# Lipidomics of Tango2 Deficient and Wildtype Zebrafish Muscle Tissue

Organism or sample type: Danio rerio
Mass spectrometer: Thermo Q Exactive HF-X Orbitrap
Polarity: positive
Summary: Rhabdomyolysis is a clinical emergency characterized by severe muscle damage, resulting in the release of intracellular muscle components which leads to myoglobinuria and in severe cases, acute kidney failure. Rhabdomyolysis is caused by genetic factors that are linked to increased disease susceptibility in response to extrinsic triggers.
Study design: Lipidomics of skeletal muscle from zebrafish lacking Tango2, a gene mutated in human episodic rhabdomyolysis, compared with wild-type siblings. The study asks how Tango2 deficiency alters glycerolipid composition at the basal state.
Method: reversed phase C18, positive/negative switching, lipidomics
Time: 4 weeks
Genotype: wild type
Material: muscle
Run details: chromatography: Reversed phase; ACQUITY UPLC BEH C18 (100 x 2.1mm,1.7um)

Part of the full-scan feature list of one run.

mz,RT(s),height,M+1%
478.329,188,1.1e7,35
502.316,190,1.7e7,-
459.248,190,8.9e6,21
1154.621,190,5.4e6,62
1143.570,190,4.9e6,75
337.201,190,2.9e6,-
752.368,190,2.8e6,44
1039.670,190,2.5e6,64
1023.696,190,2.2e6,-
572.372,191,8.4e6,28
758.510,191,5.0e6,50
1138.641,191,3.3e6,75
443.275,191,2.7e6,31
1132.640,191,2.7e6,-
629.432,192,2.3e6,52
218.882,194,4.6e6,-
296.295,194,4.3e6,-
426.358,195,2.3e7,27
528.364,198,1.7e7,-
1158.654,198,2.6e6,77
1043.704,199,3.3e7,64
1050.749,199,1.9e7,68
560.311,199,1.9e7,31
485.264,199,1.3e7,19
504.345,199,1.3e7,30
1024.735,199,8.1e6,-
1180.636,199,6.2e6,73
218.879,199,4.7e6,-
469.290,199,4.0e6,26
258.110,199,2.4e6,-
1065.686,199,2.2e6,-
576.366,200,6.3e6,-
1164.664,200,4.9e6,56
360.362,202,5.6e6,36
403.284,203,2.4e7,31
425.266,203,9.6e6,28
409.293,203,7.8e6,28
1025.735,203,5.1e6,27
311.237,203,4.7e6,35
218.886,203,3.8e6,-
385.274,203,3.1e6,33
329.247,203,2.5e6,-
293.226,203,2.3e6,-
1061.565,204,7.6e6,54
1045.591,204,7.3e6,59
681.344,204,4.7e6,-
1133.314,204,2.2e6,-
675.261,206,4.8e7,38
710.358,206,1.2e7,41
337.024,206,1.0e7,17
695.358,206,6.9e6,-
313.274,206,3.5e6,-
724.408,206,3.3e6,48
974.959,206,3.3e6,89
469.118,206,3.1e6,-
697.362,207,4.4e7,44
525.180,207,3.3e7,33
1279.613,207,2.9e7,67
393.086,207,2.1e7,16
972.479,207,8.8e6,104
1931.885,207,8.4e6,116
682.363,207,8.2e6,36
1291.132,207,6.6e6,48
1926.928,207,6.3e6,135
738.425,207,5.3e6,48
736.408,207,4.2e6,41
1278.613,207,3.3e6,-
449.149,207,3.3e6,-
1609.283,207,3.3e6,154
977.437,207,2.7e6,112
1293.112,207,2.3e6,-
641.298,207,2.2e6,-
700.314,208,1.9e7,43
1311.561,208,1.2e7,82
511.389,208,1.1e7,30
684.339,208,7.6e6,40
696.381,208,7.3e6,-
1116.608,208,6.5e6,54
1915.912,208,5.8e6,91
678.334,208,4.7e6,35
1123.653,208,3.7e6,70
768.401,208,3.0e6,-
1021.590,208,2.9e6,-
904.598,208,2.3e6,-
346.333,210,1.2e7,-
502.291,210,3.9e6,20
414.357,210,3.7e6,-
528.393,211,4.4e7,-
480.309,211,3.4e7,30
339.289,211,3.3e7,21
551.381,211,2.4e7,28
535.408,211,8.1e6,31
567.354,211,8.0e6,-
492.307,211,6.6e6,29
1057.793,211,5.6e6,64
476.334,211,2.6e6,39
308.295,211,2.4e6,-
548.371,212,1.4e7,31
454.293,214,7.1e6,30
382.285,215,6.3e6,25
383.306,215,3.1e6,22
548.335,218,1.1e7,29
407.316,218,9.2e6,26
487.353,221,4.2e7,26
590.382,221,2.7e7,32
385.293,221,5.8e6,26
379.284,221,4.2e6,25
509.334,221,4.0e6,-
486.346,221,2.6e6,-
347.337,222,2.7e6,-
315.339,222,2.5e6,-
480.345,229,1.3e7,26
363.330,229,3.6e6,-
454.330,229,2.8e6,-
532.338,230,6.6e6,29
361.293,232,6.7e6,22
309.327,235,1.1e7,22
482.361,238,3.2e7,28
643.293,240,6.1e6,37
362.327,242,1.3e7,-
468.309,242,2.4e6,27
650.440,243,5.0e6,-
307.311,245,2.2e7,23
508.377,245,7.4e6,31
312.363,245,4.9e6,23
536.372,248,7.2e6,30
285.222,260,2.4e6,-
428.374,261,1.2e7,27
1008.433,261,4.1e6,63
454.389,267,2.9e6,30
340.321,268,7.8e6,22
496.376,268,5.3e6,29
283.263,268,3.6e6,20
738.343,270,6.5e6,52
701.551,270,3.8e6,51
683.540,270,2.9e6,56
468.254,275,4.9e6,31
324.326,275,2.7e6,23
1230.538,275,2.5e6,85
388.394,278,2.3e6,27
711.506,280,2.5e6,66
530.380,281,3.9e6,32
546.353,282,1.0e7,32
836.343,282,3.3e6,52
487.280,282,3.2e6,28
667.480,282,2.5e6,65
1286.656,284,5.4e7,81
763.291,284,1.1e7,53
821.344,284,9.8e6,59
801.247,284,6.3e6,55
785.273,284,5.8e6,48
506.361,284,5.7e6,31
823.319,284,4.3e6,56
719.301,284,3.1e6,60
1308.638,284,3.1e6,81
864.411,284,3.0e6,60
1148.611,284,2.3e6,77
637.342,285,7.2e6,37
810.557,285,4.6e6,45
1312.671,285,3.3e6,89
677.551,287,1.1e7,49
659.540,287,9.0e6,48
730.599,287,4.3e6,54
645.467,287,2.4e6,62
550.387,288,3.1e7,31
228.196,289,5.5e6,13
459.266,289,5.4e6,31
234.204,289,3.4e6,18
403.204,289,2.5e6,26
637.306,295,4.9e7,35
363.309,295,7.6e6,21
738.343,295,2.7e6,55
659.288,295,2.4e6,36
482.325,297,1.7e7,26
341.305,297,5.6e6,24
727.566,297,5.0e6,55
709.556,297,3.4e6,58
780.615,297,3.2e6,52
411.337,297,3.1e6,32
860.573,297,2.5e6,51
552.401,298,2.6e6,39
431.335,299,5.6e6,25
425.326,301,2.4e7,28
653.337,301,7.2e6,37
447.309,301,3.5e6,24
370.352,302,1.0e7,22
568.428,311,9.4e6,45
476.365,311,2.3e6,30
876.663,318,2.3e6,42
334.311,320,5.0e6,25
317.284,320,2.8e6,21
665.599,323,7.9e6,49
510.393,324,1.0e7,28
701.620,324,7.2e6,53
340.394,326,9.1e6,27
872.581,326,6.5e6,58
645.630,326,3.1e6,48
384.326,326,2.3e6,31
538.388,327,5.0e6,27
681.651,327,3.9e6,54
466.330,330,3.5e6,29
679.567,333,8.6e6,48
661.556,333,6.3e6,53
812.574,333,2.9e6,-
732.615,333,2.7e6,61
848.581,334,5.3e6,50
565.365,334,2.3e6,37
324.207,336,6.2e6,21
902.591,336,3.2e6,51
1262.528,337,3.5e6,92
456.405,345,4.5e6,32
665.397,349,4.1e6,50
747.535,350,2.4e6,94
898.597,353,4.5e7,56
725.521,353,3.0e6,77
992.438,355,2.6e7,70
703.508,356,2.6e6,95
323.313,358,2.6e6,-
703.631,359,3.3e6,44
746.476,359,3.3e6,49
681.495,359,2.6e6,93
423.345,359,2.3e6,-
368.353,360,5.4e6,27
872.581,360,4.4e6,58
316.319,360,4.0e6,-
311.295,362,2.8e6,-
659.482,362,2.7e6,67
836.581,363,2.7e6,53
854.592,365,3.8e6,52
310.310,366,9.4e6,20
932.601,366,3.5e6,55
824.581,366,3.0e6,43
637.469,366,2.9e6,63
1256.905,366,2.7e6,72
552.403,367,1.4e7,31
723.594,367,8.7e6,41
874.596,367,6.6e6,62
578.418,367,4.4e6,34
547.334,367,3.8e6,32
1212.878,367,3.1e6,61
663.417,367,3.1e6,54
722.474,367,2.7e6,44
351.289,369,2.3e7,24
615.456,369,2.4e6,81
413.266,372,2.5e6,29
701.619,373,1.0e7,44
1168.852,373,3.4e6,76
593.442,373,2.4e6,64
743.277,376,1.0e7,54
681.650,376,5.9e6,46
1124.826,376,3.7e6,56
727.303,377,1.3e7,54
1040.641,377,5.9e6,70
329.190,377,4.9e6,27
645.629,377,4.2e6,-
627.275,377,3.8e6,49
711.330,377,3.7e6,54
778.374,377,2.8e6,51
655.566,379,2.0e7,49
637.556,379,1.5e7,47
788.573,379,5.9e6,51
666.602,379,5.3e6,-
713.569,379,3.4e6,45
673.576,379,2.4e6,46
336.326,380,2.4e7,23
850.596,380,1.7e7,54
319.300,380,1.2e7,22
342.334,380,6.4e6,22
708.613,380,4.8e6,47
1080.799,380,4.1e6,57
568.428,380,3.0e6,-
993.441,383,3.1e6,-
365.324,383,3.0e6,19
681.582,384,2.5e7,52
663.571,384,1.8e7,54
814.589,384,8.5e6,50
734.630,384,7.1e6,55
739.585,384,4.6e6,52
1036.773,384,4.1e6,51
761.539,384,2.4e6,41
699.594,385,3.3e6,46
992.744,387,5.3e6,62
992.438,390,4.8e6,-
549.409,392,1.2e7,42
948.720,392,4.7e6,55
723.602,392,2.6e6,-
209.133,394,6.5e6,16
217.159,394,5.7e6,19
295.206,394,5.4e6,22
271.206,394,4.7e6,25
603.360,394,4.6e6,59
226.136,394,3.9e6,-
221.133,394,3.8e6,-
373.253,394,3.7e6,-
218.875,394,3.0e6,-
255.174,394,2.8e6,-
225.164,394,2.7e6,-
219.117,394,2.6e6,-
251.179,394,2.5e6,-
375.268,394,2.5e6,-
441.316,394,2.4e6,-
564.397,395,3.7e7,-
203.143,395,3.5e7,14
473.342,395,3.5e7,31
587.386,395,2.8e7,41
485.341,395,1.5e7,42
361.253,395,1.5e7,29
459.326,395,1.4e7,36
413.284,395,1.1e7,36
427.300,395,1.0e7,32
269.190,395,9.7e6,25
283.206,395,9.5e6,24
349.253,395,9.4e6,27
215.143,395,9.0e6,15
335.237,395,8.3e6,-
211.148,395,8.1e6,20
571.412,395,7.0e6,46
265.195,395,5.2e6,16
347.237,395,4.9e6,34
904.694,395,4.8e6,62
1151.784,395,4.8e6,95
281.190,395,4.5e6,-
207.117,395,4.4e6,16
345.258,395,4.2e6,26
257.190,395,4.2e6,27
202.078,395,4.1e6,15
419.295,395,3.8e6,34
472.333,395,3.6e6,-
235.148,395,3.4e6,-
218.870,395,3.2e6,-
336.240,395,3.2e6,-
307.206,395,3.2e6,20
455.331,395,3.1e6,21
223.148,395,3.1e6,-
206.109,395,3.0e6,-
293.190,395,2.9e6,-
374.260,395,2.9e6,-
213.127,395,2.8e6,-
215.086,395,2.7e6,-
205.101,395,2.5e6,-
1516.621,395,2.4e6,82
289.195,395,2.3e6,-
973.396,396,2.3e6,70
1039.367,398,8.2e6,66
1017.385,398,4.2e6,72
1055.344,399,3.6e6,88
1090.437,399,2.4e6,72
748.491,400,1.5e7,47
340.321,400,1.2e7,23
283.263,400,4.4e6,17
860.668,400,4.2e6,53
1076.437,400,3.0e6,68
669.582,402,2.5e6,55
816.641,405,4.3e6,37
838.597,405,2.3e6,55
830.591,408,2.3e6,56
774.507,409,4.7e7,50
772.615,411,3.0e6,42
856.606,413,3.1e6,60
762.507,416,3.8e6,45
1246.533,418,5.5e6,87
838.559,422,2.4e6,53
750.507,424,2.7e7,46
826.596,424,9.3e6,53
441.298,424,4.7e6,28
484.436,424,3.1e6,30
327.253,425,3.8e6,23
852.612,428,1.7e7,53
822.506,433,2.9e6,51
724.492,435,5.8e6,44
889.499,439,5.7e6,64
1871.506,439,2.5e6,-
385.274,440,5.2e7,27
823.605,440,2.5e7,51
683.597,440,1.6e7,57
884.545,440,1.5e7,64
867.517,440,1.5e7,51
665.598,440,1.2e7,-
810.564,440,7.2e6,63
816.605,440,5.2e6,60
736.646,440,4.6e6,42
886.617,440,4.1e6,48
784.550,440,3.2e6,51
849.506,440,3.1e6,48
873.526,440,2.9e6,49
695.503,440,2.3e6,-
240.232,443,1.5e7,17
312.326,443,8.9e6,17
226.217,443,8.6e6,18
788.522,443,6.7e6,63
218.869,443,4.7e6,-
481.159,443,2.3e6,-
681.684,444,5.2e7,55
360.324,444,4.6e7,27
303.305,444,4.5e7,25
343.349,444,3.8e7,-
564.396,444,1.9e7,-
296.295,444,1.4e7,21
254.248,444,1.4e7,19
1552.040,444,1.3e7,101
